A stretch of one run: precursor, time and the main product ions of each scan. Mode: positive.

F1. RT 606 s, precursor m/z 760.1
peak_mz=282.2 | relInt=549
peak_mz=298.1 | relInt=530
peak_mz=298.7 | relInt=506
peak_mz=321.5 | relInt=981
peak_mz=358.4 | relInt=489
peak_mz=360.7 | relInt=553
peak_mz=369.5 | relInt=999
peak_mz=383.5 | relInt=922
peak_mz=428.7 | relInt=739
peak_mz=504.7 | relInt=892

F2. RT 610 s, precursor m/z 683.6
peak_mz=284.5 | relInt=151
peak_mz=354.8 | relInt=422
peak_mz=357.9 | relInt=192
peak_mz=358.5 | relInt=342
peak_mz=365.1 | relInt=225
peak_mz=428.7 | relInt=999
peak_mz=569.9 | relInt=216
peak_mz=570.9 | relInt=227
peak_mz=612.2 | relInt=204
peak_mz=665.2 | relInt=363

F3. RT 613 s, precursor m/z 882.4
peak_mz=658.2 | relInt=430
peak_mz=714.4 | relInt=999
peak_mz=718.1 | relInt=263
peak_mz=726.2 | relInt=503
peak_mz=780.1 | relInt=460
peak_mz=822.3 | relInt=192
peak_mz=853.9 | relInt=570
peak_mz=858.9 | relInt=247
peak_mz=864.0 | relInt=250
peak_mz=865.1 | relInt=422

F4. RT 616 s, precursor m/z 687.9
peak_mz=344.6 | relInt=162
peak_mz=360.4 | relInt=228
peak_mz=368.5 | relInt=323
peak_mz=375.9 | relInt=166
peak_mz=384.4 | relInt=202
peak_mz=430.9 | relInt=255
peak_mz=432.5 | relInt=999
peak_mz=495.5 | relInt=276
peak_mz=589.0 | relInt=182
peak_mz=646.1 | relInt=292

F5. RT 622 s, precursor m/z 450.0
peak_mz=306.0 | relInt=33
peak_mz=347.1 | relInt=132
peak_mz=349.2 | relInt=999
peak_mz=378.5 | relInt=31
peak_mz=390.0 | relInt=316
peak_mz=403.1 | relInt=55
peak_mz=405.3 | relInt=25
peak_mz=418.1 | relInt=67
peak_mz=421.9 | relInt=33
peak_mz=433.2 | relInt=45

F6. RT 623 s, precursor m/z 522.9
peak_mz=151.8 | relInt=60
peak_mz=175.8 | relInt=198
peak_mz=188.0 | relInt=309
peak_mz=253.5 | relInt=102
peak_mz=296.2 | relInt=67
peak_mz=392.0 | relInt=543
peak_mz=392.8 | relInt=52
peak_mz=410.0 | relInt=999
peak_mz=429.2 | relInt=72
peak_mz=505.1 | relInt=546

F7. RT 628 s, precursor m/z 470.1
peak_mz=310.8 | relInt=271
peak_mz=347.9 | relInt=38
peak_mz=365.1 | relInt=999
peak_mz=368.9 | relInt=40
peak_mz=423.9 | relInt=191
peak_mz=441.3 | relInt=50
peak_mz=441.9 | relInt=630
peak_mz=451.9 | relInt=574
peak_mz=452.9 | relInt=48
peak_mz=470.1 | relInt=32

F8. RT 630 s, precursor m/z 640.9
peak_mz=189.5 | relInt=130
peak_mz=209.8 | relInt=868
peak_mz=227.9 | relInt=477
peak_mz=377.8 | relInt=179
peak_mz=393.8 | relInt=130
peak_mz=413.7 | relInt=261
peak_mz=433.7 | relInt=999
peak_mz=451.8 | relInt=778
peak_mz=582.8 | relInt=688
peak_mz=604.8 | relInt=199

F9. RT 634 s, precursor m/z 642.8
peak_mz=209.8 | relInt=553
peak_mz=211.2 | relInt=213
peak_mz=227.7 | relInt=473
peak_mz=359.7 | relInt=201
peak_mz=415.7 | relInt=372
peak_mz=435.7 | relInt=999
peak_mz=452.8 | relInt=189
peak_mz=453.8 | relInt=835
peak_mz=584.7 | relInt=484
peak_mz=606.9 | relInt=208

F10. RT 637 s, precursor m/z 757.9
peak_mz=266.8 | relInt=311
peak_mz=297.9 | relInt=384
peak_mz=298.7 | relInt=999
peak_mz=321.5 | relInt=782
peak_mz=353.3 | relInt=168
peak_mz=354.9 | relInt=242
peak_mz=358.6 | relInt=188
peak_mz=381.1 | relInt=214
peak_mz=428.8 | relInt=650
peak_mz=502.7 | relInt=630

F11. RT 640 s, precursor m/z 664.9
peak_mz=438.1 | relInt=20
peak_mz=566.8 | relInt=25
peak_mz=626.9 | relInt=727
peak_mz=627.9 | relInt=448
peak_mz=628.9 | relInt=999

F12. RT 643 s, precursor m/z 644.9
peak_mz=210.0 | relInt=624
peak_mz=227.8 | relInt=527
peak_mz=379.7 | relInt=711
peak_mz=399.7 | relInt=450
peak_mz=435.7 | relInt=412
peak_mz=436.4 | relInt=530
peak_mz=437.9 | relInt=999
peak_mz=455.9 | relInt=601
peak_mz=586.7 | relInt=976
peak_mz=606.7 | relInt=495

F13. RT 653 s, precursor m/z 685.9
peak_mz=266.7 | relInt=180
peak_mz=268.9 | relInt=126
peak_mz=301.2 | relInt=154
peak_mz=341.5 | relInt=473
peak_mz=358.2 | relInt=296
peak_mz=381.4 | relInt=321
peak_mz=428.9 | relInt=549
peak_mz=429.7 | relInt=437
peak_mz=430.8 | relInt=999
peak_mz=662.6 | relInt=142

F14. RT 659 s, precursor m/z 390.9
peak_mz=148.9 | relInt=880
peak_mz=166.7 | relInt=522
peak_mz=189.8 | relInt=37
peak_mz=260.0 | relInt=149
peak_mz=260.7 | relInt=74
peak_mz=278.7 | relInt=999
peak_mz=352.3 | relInt=39
peak_mz=354.1 | relInt=94
peak_mz=372.0 | relInt=35
peak_mz=373.0 | relInt=46

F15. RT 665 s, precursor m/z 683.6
peak_mz=268.7 | relInt=72
peak_mz=325.0 | relInt=103
peak_mz=342.2 | relInt=259
peak_mz=354.9 | relInt=186
peak_mz=358.4 | relInt=477
peak_mz=380.8 | relInt=76
peak_mz=381.5 | relInt=480
peak_mz=428.7 | relInt=999
peak_mz=488.5 | relInt=128
peak_mz=674.0 | relInt=125

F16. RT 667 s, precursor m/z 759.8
peak_mz=298.6 | relInt=999
peak_mz=299.5 | relInt=619
peak_mz=321.6 | relInt=371
peak_mz=358.5 | relInt=228
peak_mz=359.4 | relInt=261
peak_mz=414.9 | relInt=205
peak_mz=429.8 | relInt=215
peak_mz=502.6 | relInt=249
peak_mz=503.5 | relInt=236
peak_mz=504.6 | relInt=247

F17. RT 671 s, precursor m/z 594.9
peak_mz=199.7 | relInt=324
peak_mz=352.9 | relInt=544
peak_mz=359.6 | relInt=60
peak_mz=370.8 | relInt=997
peak_mz=377.6 | relInt=74
peak_mz=500.8 | relInt=131
peak_mz=536.8 | relInt=212
peak_mz=540.8 | relInt=690
peak_mz=558.8 | relInt=999
peak_mz=576.8 | relInt=970

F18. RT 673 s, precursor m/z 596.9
peak_mz=199.7 | relInt=238
peak_mz=352.8 | relInt=553
peak_mz=354.7 | relInt=112
peak_mz=370.8 | relInt=999
peak_mz=372.7 | relInt=170
peak_mz=538.7 | relInt=198
peak_mz=542.8 | relInt=178
peak_mz=558.8 | relInt=334
peak_mz=560.7 | relInt=561
peak_mz=578.8 | relInt=766

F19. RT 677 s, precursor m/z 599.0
peak_mz=199.9 | relInt=293
peak_mz=267.1 | relInt=213
peak_mz=352.8 | relInt=400
peak_mz=354.8 | relInt=372
peak_mz=370.8 | relInt=507
peak_mz=372.9 | relInt=429
peak_mz=540.8 | relInt=258
peak_mz=542.8 | relInt=410
peak_mz=560.7 | relInt=519
peak_mz=581.0 | relInt=999

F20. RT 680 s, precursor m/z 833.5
peak_mz=268.8 | relInt=258
peak_mz=307.5 | relInt=263
peak_mz=309.0 | relInt=301
peak_mz=321.7 | relInt=364
peak_mz=355.7 | relInt=422
peak_mz=358.6 | relInt=999
peak_mz=429.8 | relInt=607
peak_mz=569.0 | relInt=433
peak_mz=782.2 | relInt=579
peak_mz=833.9 | relInt=463

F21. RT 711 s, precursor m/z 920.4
peak_mz=431.4 | relInt=198
peak_mz=522.2 | relInt=344
peak_mz=659.3 | relInt=564
peak_mz=764.6 | relInt=999
peak_mz=780.7 | relInt=234
peak_mz=789.5 | relInt=293
peak_mz=821.9 | relInt=454
peak_mz=885.5 | relInt=432
peak_mz=889.1 | relInt=298
peak_mz=920.0 | relInt=302

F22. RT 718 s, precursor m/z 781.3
peak_mz=365.9 | relInt=261
peak_mz=529.4 | relInt=344
peak_mz=564.8 | relInt=484
peak_mz=654.4 | relInt=271
peak_mz=669.7 | relInt=419
peak_mz=738.0 | relInt=252
peak_mz=744.7 | relInt=585
peak_mz=763.1 | relInt=570
peak_mz=764.9 | relInt=368
peak_mz=780.9 | relInt=999

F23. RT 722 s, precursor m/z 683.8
peak_mz=266.9 | relInt=54
peak_mz=323.0 | relInt=44
peak_mz=354.5 | relInt=77
peak_mz=358.4 | relInt=347
peak_mz=381.5 | relInt=285
peak_mz=428.7 | relInt=999
peak_mz=542.8 | relInt=77
peak_mz=574.0 | relInt=62
peak_mz=633.3 | relInt=50
peak_mz=665.1 | relInt=62

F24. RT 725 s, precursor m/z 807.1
peak_mz=389.7 | relInt=202
peak_mz=519.2 | relInt=438
peak_mz=523.2 | relInt=147
peak_mz=659.8 | relInt=563
peak_mz=744.4 | relInt=189
peak_mz=760.8 | relInt=198
peak_mz=774.6 | relInt=187
peak_mz=788.0 | relInt=355
peak_mz=789.0 | relInt=999
peak_mz=807.4 | relInt=155

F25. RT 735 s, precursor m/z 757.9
peak_mz=266.8 | relInt=166
peak_mz=298.6 | relInt=822
peak_mz=321.2 | relInt=999
peak_mz=325.0 | relInt=173
peak_mz=358.4 | relInt=314
peak_mz=381.3 | relInt=291
peak_mz=414.7 | relInt=233
peak_mz=428.8 | relInt=225
peak_mz=502.8 | relInt=479
peak_mz=749.2 | relInt=204

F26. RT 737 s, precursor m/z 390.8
peak_mz=149.0 | relInt=999
peak_mz=166.7 | relInt=380
peak_mz=238.6 | relInt=44
peak_mz=260.3 | relInt=90
peak_mz=275.9 | relInt=49
peak_mz=278.8 | relInt=619
peak_mz=294.5 | relInt=63
peak_mz=298.9 | relInt=111
peak_mz=371.8 | relInt=38
peak_mz=376.1 | relInt=120

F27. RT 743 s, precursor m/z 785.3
peak_mz=556.0 | relInt=519
peak_mz=653.7 | relInt=625
peak_mz=670.8 | relInt=245
peak_mz=672.2 | relInt=547
peak_mz=702.1 | relInt=278
peak_mz=721.5 | relInt=345
peak_mz=741.9 | relInt=287
peak_mz=757.2 | relInt=405
peak_mz=766.2 | relInt=999
peak_mz=767.0 | relInt=974

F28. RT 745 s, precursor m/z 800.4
peak_mz=463.6 | relInt=187
peak_mz=596.0 | relInt=402
peak_mz=625.5 | relInt=324
peak_mz=644.8 | relInt=344
peak_mz=673.0 | relInt=999
peak_mz=687.6 | relInt=552
peak_mz=736.9 | relInt=213
peak_mz=761.6 | relInt=405
peak_mz=781.1 | relInt=194
peak_mz=782.9 | relInt=363

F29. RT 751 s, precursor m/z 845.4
peak_mz=325.9 | relInt=704
peak_mz=712.8 | relInt=717
peak_mz=713.5 | relInt=873
peak_mz=730.4 | relInt=424
peak_mz=733.2 | relInt=872
peak_mz=782.4 | relInt=863
peak_mz=801.3 | relInt=781
peak_mz=826.7 | relInt=616
peak_mz=829.1 | relInt=999
peak_mz=845.2 | relInt=830

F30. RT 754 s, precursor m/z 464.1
peak_mz=347.0 | relInt=204
peak_mz=349.1 | relInt=999
peak_mz=364.7 | relInt=26
peak_mz=390.0 | relInt=467
peak_mz=436.1 | relInt=95

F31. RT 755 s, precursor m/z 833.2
peak_mz=354.7 | relInt=999
peak_mz=355.8 | relInt=559
peak_mz=365.1 | relInt=377
peak_mz=696.1 | relInt=832
peak_mz=704.0 | relInt=526
peak_mz=735.1 | relInt=333
peak_mz=737.3 | relInt=486
peak_mz=741.1 | relInt=499
peak_mz=798.1 | relInt=622
peak_mz=814.2 | relInt=540

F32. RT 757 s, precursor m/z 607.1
peak_mz=219.0 | relInt=231
peak_mz=227.7 | relInt=202
peak_mz=292.8 | relInt=509
peak_mz=425.2 | relInt=186
peak_mz=467.7 | relInt=229
peak_mz=507.1 | relInt=497
peak_mz=525.1 | relInt=559
peak_mz=550.0 | relInt=167
peak_mz=570.9 | relInt=999
peak_mz=588.8 | relInt=322

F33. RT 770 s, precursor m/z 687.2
peak_mz=358.2 | relInt=291
peak_mz=359.4 | relInt=769
peak_mz=380.9 | relInt=247
peak_mz=429.8 | relInt=397
peak_mz=431.6 | relInt=999
peak_mz=586.2 | relInt=275
peak_mz=642.2 | relInt=529
peak_mz=648.6 | relInt=305
peak_mz=655.0 | relInt=219
peak_mz=687.2 | relInt=731

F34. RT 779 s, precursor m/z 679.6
peak_mz=470.6 | relInt=178
peak_mz=564.2 | relInt=172
peak_mz=616.2 | relInt=345
peak_mz=620.4 | relInt=176
peak_mz=641.2 | relInt=383
peak_mz=643.1 | relInt=244
peak_mz=647.3 | relInt=120
peak_mz=648.2 | relInt=336
peak_mz=651.4 | relInt=114
peak_mz=679.5 | relInt=999

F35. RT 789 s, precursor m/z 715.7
peak_mz=476.9 | relInt=349
peak_mz=499.8 | relInt=442
peak_mz=560.2 | relInt=355
peak_mz=563.7 | relInt=355
peak_mz=565.4 | relInt=391
peak_mz=571.3 | relInt=999
peak_mz=614.2 | relInt=558
peak_mz=628.2 | relInt=413
peak_mz=697.7 | relInt=576
peak_mz=698.3 | relInt=563

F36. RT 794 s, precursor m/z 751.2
peak_mz=444.0 | relInt=247
peak_mz=509.8 | relInt=196
peak_mz=623.1 | relInt=999
peak_mz=637.0 | relInt=862
peak_mz=638.1 | relInt=670
peak_mz=692.9 | relInt=355
peak_mz=694.1 | relInt=334
peak_mz=713.3 | relInt=207
peak_mz=722.4 | relInt=260
peak_mz=751.2 | relInt=300

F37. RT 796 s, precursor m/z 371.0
peak_mz=121.1 | relInt=58
peak_mz=128.9 | relInt=65
peak_mz=202.9 | relInt=69
peak_mz=240.9 | relInt=165
peak_mz=244.1 | relInt=87
peak_mz=268.0 | relInt=999
peak_mz=283.9 | relInt=29
peak_mz=324.9 | relInt=45
peak_mz=352.5 | relInt=40
peak_mz=354.6 | relInt=32

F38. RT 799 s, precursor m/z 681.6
peak_mz=300.9 | relInt=289
peak_mz=368.7 | relInt=610
peak_mz=433.0 | relInt=690
peak_mz=448.9 | relInt=345
peak_mz=531.6 | relInt=999
peak_mz=564.7 | relInt=341
peak_mz=583.0 | relInt=338
peak_mz=638.1 | relInt=251
peak_mz=638.9 | relInt=884
peak_mz=651.0 | relInt=268

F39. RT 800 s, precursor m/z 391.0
peak_mz=127.3 | relInt=116
peak_mz=149.1 | relInt=999
peak_mz=166.7 | relInt=461
peak_mz=189.5 | relInt=122
peak_mz=260.1 | relInt=118
peak_mz=278.7 | relInt=853
peak_mz=305.9 | relInt=200
peak_mz=331.5 | relInt=174
peak_mz=381.8 | relInt=165
peak_mz=391.2 | relInt=134

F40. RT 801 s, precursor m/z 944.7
peak_mz=804.2 | relInt=527
peak_mz=807.8 | relInt=248
peak_mz=827.3 | relInt=363
peak_mz=863.2 | relInt=359
peak_mz=884.0 | relInt=443
peak_mz=886.0 | relInt=286
peak_mz=887.0 | relInt=808
peak_mz=888.3 | relInt=247
peak_mz=893.6 | relInt=235
peak_mz=943.0 | relInt=999

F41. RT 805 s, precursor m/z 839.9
peak_mz=405.7 | relInt=54
peak_mz=423.7 | relInt=22
peak_mz=594.8 | relInt=38
peak_mz=612.6 | relInt=150
peak_mz=622.9 | relInt=26
peak_mz=733.8 | relInt=63
peak_mz=786.0 | relInt=139
peak_mz=802.8 | relInt=21
peak_mz=803.8 | relInt=125
peak_mz=821.9 | relInt=999

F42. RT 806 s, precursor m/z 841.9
peak_mz=595.9 | relInt=72
peak_mz=613.8 | relInt=92
peak_mz=614.8 | relInt=132
peak_mz=625.0 | relInt=94
peak_mz=735.9 | relInt=84
peak_mz=787.0 | relInt=72
peak_mz=804.8 | relInt=108
peak_mz=805.9 | relInt=90
peak_mz=822.9 | relInt=409
peak_mz=823.9 | relInt=999

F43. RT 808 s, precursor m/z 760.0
peak_mz=266.8 | relInt=720
peak_mz=298.5 | relInt=724
peak_mz=299.5 | relInt=638
peak_mz=356.1 | relInt=543
peak_mz=357.0 | relInt=464
peak_mz=430.6 | relInt=423
peak_mz=502.7 | relInt=999
peak_mz=504.9 | relInt=539
peak_mz=518.1 | relInt=721
peak_mz=529.1 | relInt=496

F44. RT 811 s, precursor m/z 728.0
peak_mz=510.2 | relInt=320
peak_mz=551.8 | relInt=594
peak_mz=664.0 | relInt=809
peak_mz=675.1 | relInt=217
peak_mz=688.8 | relInt=191
peak_mz=690.6 | relInt=349
peak_mz=691.3 | relInt=811
peak_mz=699.0 | relInt=415
peak_mz=709.2 | relInt=235
peak_mz=728.3 | relInt=999

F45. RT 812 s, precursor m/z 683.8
peak_mz=354.7 | relInt=131
peak_mz=358.3 | relInt=292
peak_mz=381.5 | relInt=419
peak_mz=400.8 | relInt=93
peak_mz=428.8 | relInt=999
peak_mz=512.1 | relInt=111
peak_mz=542.7 | relInt=67
peak_mz=569.9 | relInt=106
peak_mz=601.1 | relInt=91
peak_mz=656.6 | relInt=100

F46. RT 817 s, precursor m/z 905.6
peak_mz=581.2 | relInt=421
peak_mz=633.2 | relInt=688
peak_mz=692.2 | relInt=468
peak_mz=723.2 | relInt=450
peak_mz=743.2 | relInt=431
peak_mz=798.9 | relInt=999
peak_mz=813.7 | relInt=572
peak_mz=843.1 | relInt=932
peak_mz=875.3 | relInt=408
peak_mz=905.4 | relInt=916

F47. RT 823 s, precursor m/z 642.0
peak_mz=228.1 | relInt=93
peak_mz=414.1 | relInt=322
peak_mz=487.8 | relInt=243
peak_mz=496.1 | relInt=151
peak_mz=559.2 | relInt=60
peak_mz=563.8 | relInt=158
peak_mz=578.2 | relInt=55
peak_mz=623.6 | relInt=325
peak_mz=642.3 | relInt=999

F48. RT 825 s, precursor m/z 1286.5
peak_mz=742.3 | relInt=796
peak_mz=753.1 | relInt=723
peak_mz=825.3 | relInt=764
peak_mz=842.4 | relInt=442
peak_mz=1118.5 | relInt=999
peak_mz=1242.1 | relInt=387

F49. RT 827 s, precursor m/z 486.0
peak_mz=244.1 | relInt=166
peak_mz=303.1 | relInt=217
peak_mz=315.2 | relInt=237
peak_mz=349.5 | relInt=150
peak_mz=354.0 | relInt=221
peak_mz=359.0 | relInt=259
peak_mz=388.9 | relInt=236
peak_mz=466.9 | relInt=230
peak_mz=468.1 | relInt=544
peak_mz=486.2 | relInt=999

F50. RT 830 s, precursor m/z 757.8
peak_mz=298.6 | relInt=999
peak_mz=321.6 | relInt=725
peak_mz=381.4 | relInt=427
peak_mz=414.8 | relInt=201
peak_mz=428.9 | relInt=578
peak_mz=502.8 | relInt=745
peak_mz=595.7 | relInt=201
peak_mz=685.0 | relInt=253
peak_mz=721.2 | relInt=197
peak_mz=758.0 | relInt=240

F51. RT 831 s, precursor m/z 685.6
peak_mz=343.3 | relInt=346
peak_mz=355.8 | relInt=528
peak_mz=359.4 | relInt=322
peak_mz=381.5 | relInt=475
peak_mz=382.3 | relInt=248
peak_mz=383.5 | relInt=468
peak_mz=428.8 | relInt=999
peak_mz=429.8 | relInt=870
peak_mz=430.7 | relInt=255
peak_mz=642.2 | relInt=270

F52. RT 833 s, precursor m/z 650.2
peak_mz=248.7 | relInt=308
peak_mz=278.5 | relInt=160
peak_mz=351.0 | relInt=285
peak_mz=443.3 | relInt=178
peak_mz=502.6 | relInt=232
peak_mz=561.5 | relInt=161
peak_mz=614.0 | relInt=999
peak_mz=618.5 | relInt=209
peak_mz=633.1 | relInt=345
peak_mz=650.2 | relInt=541

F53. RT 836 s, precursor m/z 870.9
peak_mz=295.4 | relInt=630
peak_mz=606.8 | relInt=810
peak_mz=723.2 | relInt=644
peak_mz=827.0 | relInt=505
peak_mz=838.0 | relInt=529
peak_mz=842.4 | relInt=874
peak_mz=843.1 | relInt=763
peak_mz=844.1 | relInt=505
peak_mz=852.2 | relInt=999
peak_mz=853.2 | relInt=465

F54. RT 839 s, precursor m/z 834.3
peak_mz=321.5 | relInt=150
peak_mz=648.9 | relInt=175
peak_mz=668.2 | relInt=152
peak_mz=680.1 | relInt=127
peak_mz=775.3 | relInt=133
peak_mz=797.2 | relInt=176
peak_mz=803.3 | relInt=276
peak_mz=814.8 | relInt=216
peak_mz=815.4 | relInt=260
peak_mz=834.3 | relInt=999

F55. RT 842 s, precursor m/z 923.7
peak_mz=468.9 | relInt=241
peak_mz=727.0 | relInt=225
peak_mz=729.4 | relInt=220
peak_mz=770.0 | relInt=229
peak_mz=866.0 | relInt=283
peak_mz=876.8 | relInt=245
peak_mz=888.0 | relInt=228
peak_mz=890.6 | relInt=250
peak_mz=892.2 | relInt=284
peak_mz=922.1 | relInt=999

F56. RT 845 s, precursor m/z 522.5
peak_mz=362.4 | relInt=375
peak_mz=366.6 | relInt=326
peak_mz=441.3 | relInt=407
peak_mz=443.2 | relInt=253
peak_mz=463.0 | relInt=230
peak_mz=478.9 | relInt=999
peak_mz=479.7 | relInt=251
peak_mz=490.8 | relInt=332
peak_mz=504.1 | relInt=282
peak_mz=522.1 | relInt=279

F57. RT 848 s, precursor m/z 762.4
peak_mz=290.7 | relInt=425
peak_mz=300.1 | relInt=675
peak_mz=301.4 | relInt=633
peak_mz=383.3 | relInt=491
peak_mz=394.5 | relInt=634
peak_mz=715.6 | relInt=471
peak_mz=730.3 | relInt=999
peak_mz=733.9 | relInt=759
peak_mz=744.8 | relInt=464
peak_mz=760.8 | relInt=518

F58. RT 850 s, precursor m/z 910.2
peak_mz=695.2 | relInt=489
peak_mz=755.8 | relInt=352
peak_mz=796.9 | relInt=731
peak_mz=797.8 | relInt=373
peak_mz=810.2 | relInt=295
peak_mz=823.6 | relInt=290
peak_mz=865.0 | relInt=435
peak_mz=881.2 | relInt=266
peak_mz=891.8 | relInt=999
peak_mz=910.1 | relInt=337

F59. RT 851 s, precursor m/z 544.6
peak_mz=355.3 | relInt=148
peak_mz=383.8 | relInt=95
peak_mz=438.6 | relInt=137
peak_mz=456.2 | relInt=111
peak_mz=458.2 | relInt=172
peak_mz=474.8 | relInt=121
peak_mz=494.4 | relInt=188
peak_mz=502.3 | relInt=101
peak_mz=509.3 | relInt=587
peak_mz=544.3 | relInt=999

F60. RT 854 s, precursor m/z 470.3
peak_mz=205.0 | relInt=98
peak_mz=283.9 | relInt=35
peak_mz=333.9 | relInt=265
peak_mz=341.1 | relInt=999
peak_mz=351.0 | relInt=34
peak_mz=424.8 | relInt=25
peak_mz=438.1 | relInt=20
peak_mz=452.1 | relInt=135

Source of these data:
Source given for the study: six distinct collections of cyanobacteria
Mass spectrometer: LCQ Classic
Preparation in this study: Cyanobacterial extracts fractionated into nine fractions by polarity; LC-MS/MS on an LCQ Classic.
Fraction: I
Title: Molecular networking as a dereplication strategy-Figure 3
